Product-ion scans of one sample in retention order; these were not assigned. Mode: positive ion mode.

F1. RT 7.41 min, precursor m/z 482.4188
strong:
219.012 137.004
weak:
293.087 283.183 275.077 237.023 220.015 201.000 193.068 191.016 177.118 147.024 133.090 89.063

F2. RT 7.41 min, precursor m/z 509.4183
strong:
177.117 133.090 89.062 85.104
weak:
362.243 333.195 327.210 283.184 274.189 134.093 117.094 97.103 90.065 71.088

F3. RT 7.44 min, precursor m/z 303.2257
strong:
89.026
weak:
145.091 99.010 71.015

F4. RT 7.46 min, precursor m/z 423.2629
strong:
180.995 162.984 153.000
weak:
237.060 199.006 181.999 134.988

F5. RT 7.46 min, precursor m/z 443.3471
strong:
443.347
weak:
390.186 389.181 371.171 343.175 333.117 315.106 287.110 277.052 259.042 231.046 180.995 179.074 177.034

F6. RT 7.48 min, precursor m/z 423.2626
strong:
180.995 162.984 152.999
weak:
237.060 199.006 181.998 134.988

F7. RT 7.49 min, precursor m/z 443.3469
strong:
443.347
weak:
390.184 389.182 371.169 343.174 333.116 315.106 287.110 259.042 180.995 179.073 177.034

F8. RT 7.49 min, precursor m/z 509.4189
strong:
296.703 296.201 177.118 133.089 89.062
weak:
507.325 441.171 327.213 297.205 283.186 274.187 183.214 85.103 71.088

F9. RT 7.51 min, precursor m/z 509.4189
strong:
296.202 177.117 133.090 89.063
weak:
507.329 475.286 327.211 296.705 239.158 183.217 134.093 99.119 85.103 71.088

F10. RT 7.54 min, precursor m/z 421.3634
strong:
180.995 162.984 152.999
weak:
237.058 199.005 134.988 133.089 89.062

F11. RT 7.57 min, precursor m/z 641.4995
strong:
337.113 325.208 177.116 133.089 89.062
weak:
639.410 638.438 592.398 338.114 326.211 227.247 221.143 183.216 85.103

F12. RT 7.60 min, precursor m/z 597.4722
strong:
595.265 177.117 133.089 89.062
weak:
595.408 473.230 415.268 375.152 183.215 134.094 113.136 87.047 85.103 71.088

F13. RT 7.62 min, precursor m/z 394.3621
strong:
195.128 151.100 133.089 89.063
weak:
377.333 196.134 177.119 159.124 147.123 131.085 107.074 105.036 89.041 85.103

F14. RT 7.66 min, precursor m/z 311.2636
strong:
311.263 149.063 105.036
weak:
147.121 109.104

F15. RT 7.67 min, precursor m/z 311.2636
strong:
311.263 149.063 105.036
weak:
135.119 111.121 95.089 81.072

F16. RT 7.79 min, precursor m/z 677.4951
strong:
677.495 365.144
weak:
675.457 366.147 338.116 337.112

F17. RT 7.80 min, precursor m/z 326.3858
strong:
326.386
weak:
187.230 186.226 184.210

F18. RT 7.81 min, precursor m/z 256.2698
strong:
256.269
weak:
102.094 88.079 74.060

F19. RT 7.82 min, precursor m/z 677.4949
strong:
677.495 365.144
weak:
675.454 366.146 338.116 337.112

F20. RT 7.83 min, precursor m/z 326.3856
strong:
326.386
weak:
187.229 186.226 184.211

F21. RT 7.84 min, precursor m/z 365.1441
strong:
365.145
weak:
105.037 89.062

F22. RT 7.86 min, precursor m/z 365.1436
strong:
365.142
weak:
243.103

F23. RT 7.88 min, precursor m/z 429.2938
strong:
427.348 427.317 225.082 197.086 179.075 151.079
weak:
207.070 198.088 169.088 147.119 125.099 125.061 109.069 107.087

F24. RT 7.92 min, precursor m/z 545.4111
strong:
545.413
weak:
543.383 543.340 503.328 447.300 389.257 338.119 337.111 331.220 233.181 233.084 165.095 123.118 117.092

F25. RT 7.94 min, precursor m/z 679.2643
strong:
677.494 365.143 337.111
weak:
366.147 338.116

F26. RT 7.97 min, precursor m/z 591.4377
strong:
589.441 412.374 411.371
weak:
429.380 413.378

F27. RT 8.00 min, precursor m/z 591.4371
strong:
412.374 411.371
weak:
589.439 429.383 413.378

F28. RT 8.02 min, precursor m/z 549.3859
strong:
549.387
weak:
547.496 547.418 547.372 546.416 546.345 545.413 421.224 338.114 337.114 233.084 149.135

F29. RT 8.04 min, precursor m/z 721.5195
strong:
721.518
weak:
719.464 718.483 407.283 337.110 184.073

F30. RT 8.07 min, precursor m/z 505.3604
strong:
505.360 502.390
weak:
503.388 279.236

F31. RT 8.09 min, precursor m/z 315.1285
strong:
149.063 105.036
weak:
150.066

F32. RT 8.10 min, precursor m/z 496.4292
strong:
441.217 385.154 365.200 177.117 133.089 89.062
weak:
494.580 494.343 493.346 393.198 366.202 283.181 167.073 135.119

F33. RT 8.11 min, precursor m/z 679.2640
strong:
365.143 337.111
weak:
677.487 366.146 338.114

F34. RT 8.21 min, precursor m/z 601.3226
strong:
601.323 315.103
weak:
546.262 545.259 528.253 527.248 501.268 499.252 471.184 443.188 316.107 259.039 179.072 177.033

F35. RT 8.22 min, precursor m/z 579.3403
strong:
263.000 235.005 180.993
weak:
449.202 375.128 319.064 264.003 244.990 237.057 219.010 216.994 199.004 162.982 152.998

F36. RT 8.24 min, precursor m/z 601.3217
strong:
601.322 315.103
weak:
546.262 545.259 528.251 527.248 501.266 500.257 499.252 471.184 443.189 316.107 259.039 179.071

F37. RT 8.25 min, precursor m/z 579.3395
strong:
263.000 235.005 180.993
weak:
449.202 375.127 319.064 264.003 244.989 237.057 219.009 216.994 199.004 162.982 152.998

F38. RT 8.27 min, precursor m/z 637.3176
strong:
637.317 582.257 581.253 525.190 393.094
weak:
583.260 526.193 469.125 394.098 337.030 147.120

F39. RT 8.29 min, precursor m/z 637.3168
strong:
637.316 582.257 581.253 525.189 393.093 337.030
weak:
583.260 526.193 469.126 394.096 239.052 147.119

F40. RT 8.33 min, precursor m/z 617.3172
strong:
617.317 558.025 540.015 477.997 315.104
weak:
615.439 561.254 476.001 455.995 393.976 317.180 269.140 259.038 179.072

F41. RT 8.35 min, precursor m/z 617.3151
strong:
617.317 540.015 477.998 315.103 269.142
weak:
615.438 561.256 558.025 476.002 393.978 389.177 317.178 259.041 179.071

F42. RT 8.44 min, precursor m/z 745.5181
strong:
745.518
weak:
743.508 742.500 365.141 337.110 311.291 310.284 309.284 217.111 184.075 109.105

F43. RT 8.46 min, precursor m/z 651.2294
strong:
337.110 309.283
weak:
338.113

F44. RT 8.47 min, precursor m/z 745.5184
strong:
745.517
weak:
743.503 742.516 742.444 365.132 337.109 310.287 309.288 184.074 125.099

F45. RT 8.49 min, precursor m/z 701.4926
strong:
701.492
weak:
699.470 699.412 659.295 439.377 403.249 365.141 339.296 337.114 337.058 311.290 310.290 309.284 89.060

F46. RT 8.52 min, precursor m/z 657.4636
strong:
657.466
weak:
655.455 654.412 346.188 339.118 338.111 310.293 309.286 227.132 189.117 133.102 121.103 109.104 97.104

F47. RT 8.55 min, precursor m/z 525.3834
strong:
525.384 523.367
weak:
523.602 522.606 522.359 313.281 267.125 217.162 211.097 203.183 175.149

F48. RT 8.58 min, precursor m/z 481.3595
strong:
481.357
weak:
479.337 239.243 227.130 189.116 153.095 125.098 97.102 85.105

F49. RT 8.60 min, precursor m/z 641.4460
strong:
641.445
weak:
639.424 638.437 505.345 447.296 389.258 337.109 325.205 305.162 297.286 227.131 175.137 157.107 117.094

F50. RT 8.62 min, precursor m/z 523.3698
strong:
523.368
weak:
521.355 520.372 127.114

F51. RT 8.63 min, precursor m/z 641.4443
strong:
641.446
weak:
639.439 639.379 638.446 638.411 447.296 337.111 331.213 326.205 325.201 313.199 305.164 175.135 117.093

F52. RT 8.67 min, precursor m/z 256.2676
strong:
256.268
weak:
238.257 84.082 70.068

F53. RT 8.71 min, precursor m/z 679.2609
strong:
366.146 365.141 337.111
weak:
677.465 367.147 338.113

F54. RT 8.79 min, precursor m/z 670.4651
strong:
670.466
weak:
668.516 667.521 667.448 563.392 505.345 447.299 389.258 337.111 331.214 233.179 215.148 175.135 117.092

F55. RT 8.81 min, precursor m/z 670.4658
strong:
670.464
weak:
668.511 667.510 621.430 617.315 563.380 505.343 447.297 407.212 389.253 371.247 175.134 117.092 99.081

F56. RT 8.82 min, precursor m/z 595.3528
strong:
595.353 593.338
weak:
593.414 592.399 540.310 539.289 538.287 537.277 483.227 481.217 465.213 261.135 163.111 133.088

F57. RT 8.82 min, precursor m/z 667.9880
strong:
665.499 621.427 563.385 506.342 505.340 447.303 407.210 389.259 365.138 233.179 186.128 175.135 157.106 117.094

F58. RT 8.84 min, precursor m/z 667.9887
strong:
665.503 665.461 665.393 621.426 563.380 505.343 447.298 407.210 389.258 365.144 233.180 175.134 157.107 117.093

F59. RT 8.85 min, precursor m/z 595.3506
strong:
595.350 593.336
weak:
593.419 592.401 539.288 537.273 481.211 463.194 275.169 261.133 199.138

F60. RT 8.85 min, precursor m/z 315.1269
strong:
149.062 105.035
weak:
313.337 312.331 150.064

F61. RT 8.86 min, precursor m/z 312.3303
strong:
312.331 149.061
weak:
310.318 105.035 88.078

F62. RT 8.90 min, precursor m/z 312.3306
strong:
312.329 149.062 105.035
weak:
310.318 150.066 139.990 135.081 116.972 88.078

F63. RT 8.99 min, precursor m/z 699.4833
strong:
699.485
weak:
697.486 696.475 679.470 563.383 506.342 505.338 447.298 401.235 389.254 331.212 175.134 157.104 117.092

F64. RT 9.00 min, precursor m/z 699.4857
strong:
699.484
weak:
696.476 679.466 621.423 563.382 505.337 447.299 401.233 389.251 313.204 233.177 186.128 175.136 117.092

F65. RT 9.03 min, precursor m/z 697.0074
strong:
695.472 694.465 693.464 505.348 447.299 117.092
weak:
621.418 563.385 506.355 389.256 233.177 186.128 175.137 157.106

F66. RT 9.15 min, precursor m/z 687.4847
strong:
685.467 684.961 684.461
weak:
687.490 685.967 661.459 447.289 387.245 173.117 115.078 97.066

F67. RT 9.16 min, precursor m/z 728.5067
strong:
728.505
weak:
726.496 726.172 725.837 725.489 724.974 679.463 621.423 563.381 505.337 447.299 389.259 175.136 117.091

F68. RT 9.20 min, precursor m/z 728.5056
strong:
728.506
weak:
725.491 724.975 679.467 621.421 563.384 505.337 447.296 389.253 313.198 233.177 186.127 175.135 117.092

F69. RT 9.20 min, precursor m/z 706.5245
strong:
366.143 365.140 175.135 117.092
weak:
703.536 703.463 702.961 651.341 233.177 157.125 137.108 115.076 108.087 87.046

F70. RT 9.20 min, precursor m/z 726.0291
strong:
724.473 724.403 723.398 679.468 621.424 563.383 505.341 447.296 389.255 233.179 186.127 175.136 117.092
weak:
157.106

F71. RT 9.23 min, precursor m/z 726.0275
strong:
724.476 724.401 723.400 621.424 563.379 505.338 447.298 389.255 331.213 233.177 186.126 175.135 157.106 117.093

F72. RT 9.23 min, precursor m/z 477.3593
strong:
477.359
weak:
337.107

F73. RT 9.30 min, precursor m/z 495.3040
strong:
495.305
weak:
143.109

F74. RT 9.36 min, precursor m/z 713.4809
strong:
713.480
weak:
711.541 711.489 710.472 709.962 691.479 690.486 679.471 563.381 505.343 337.111 203.130 117.092 87.044

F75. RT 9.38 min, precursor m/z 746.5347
strong:
737.512 679.465 621.422 563.384 506.343 505.339 447.296 389.254 331.215 233.178 186.127 175.134 157.105 117.092

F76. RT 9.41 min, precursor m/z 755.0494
strong:
737.507 679.465 621.423 563.381 505.338 447.294 389.256 331.213 233.176 186.127 184.074 175.136 157.105 117.093

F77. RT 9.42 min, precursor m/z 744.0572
strong:
737.510 679.464 621.423 563.382 505.339 447.297 389.254 313.200 233.177 186.127 175.135 157.106 117.092 115.077

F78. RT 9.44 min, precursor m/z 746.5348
strong:
737.508 679.464 621.425 563.379 505.339 447.297 389.254 313.202 233.179 186.125 175.135 157.106 117.092 115.076

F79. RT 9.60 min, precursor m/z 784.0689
strong:
737.504 679.467 621.426 563.381 505.338 447.295 389.254 233.178 186.126 184.076 175.136 157.123 157.108 117.092

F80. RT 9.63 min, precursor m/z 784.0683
strong:
737.508 679.464 621.424 563.382 505.336 447.296 389.254 233.177 186.126 184.074 175.135 157.106 117.092 115.076

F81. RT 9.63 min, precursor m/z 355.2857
strong:
355.286
weak:
130.160

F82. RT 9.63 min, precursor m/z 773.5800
strong:
737.505 679.463 621.421 563.381 505.339 447.296 389.254 233.177 186.126 175.134 157.124 157.106 117.092 115.077

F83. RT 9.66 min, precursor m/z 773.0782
strong:
771.524 737.508 679.465 621.422 563.379 505.339 447.297 389.254 233.177 175.134 157.123 157.106 117.092 115.076

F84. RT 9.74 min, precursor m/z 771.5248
strong:
771.523
weak:
679.465 621.430 563.372 447.292 389.252 337.110 233.178 200.124 175.135 157.123 117.092 87.045 81.031

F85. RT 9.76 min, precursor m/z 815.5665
strong:
815.568
weak:
795.552 737.500 679.461 621.423 563.382 505.337 447.299 389.255 337.110 233.177 186.125 175.134 117.092

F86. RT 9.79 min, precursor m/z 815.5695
strong:
815.568
weak:
795.549 737.510 679.466 621.423 563.378 505.338 447.297 389.253 331.210 233.176 186.126 175.134 117.092

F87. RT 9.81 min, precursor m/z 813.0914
strong:
795.547 737.507 679.464 621.423 563.380 505.337 447.295 389.256 233.178 215.146 175.133 157.124 117.092 99.082

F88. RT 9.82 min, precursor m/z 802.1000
strong:
737.506 679.462 621.423 563.379 505.340 447.296 389.255 233.177 186.126 175.134 157.123 157.106 117.092 115.076

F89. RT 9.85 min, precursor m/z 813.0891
strong:
795.551 737.506 679.466 621.423 563.380 505.336 447.295 389.254 233.177 186.125 175.134 157.122 157.105 117.092

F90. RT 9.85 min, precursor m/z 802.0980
strong:
800.546 795.552 737.510 679.463 621.425 563.381 505.337 447.296 389.255 233.177 175.134 157.124 117.091 115.076

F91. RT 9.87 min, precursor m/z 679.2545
strong:
365.139 337.107
weak:
366.142 338.111

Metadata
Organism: Homo sapiens
Instrument: maXis
Study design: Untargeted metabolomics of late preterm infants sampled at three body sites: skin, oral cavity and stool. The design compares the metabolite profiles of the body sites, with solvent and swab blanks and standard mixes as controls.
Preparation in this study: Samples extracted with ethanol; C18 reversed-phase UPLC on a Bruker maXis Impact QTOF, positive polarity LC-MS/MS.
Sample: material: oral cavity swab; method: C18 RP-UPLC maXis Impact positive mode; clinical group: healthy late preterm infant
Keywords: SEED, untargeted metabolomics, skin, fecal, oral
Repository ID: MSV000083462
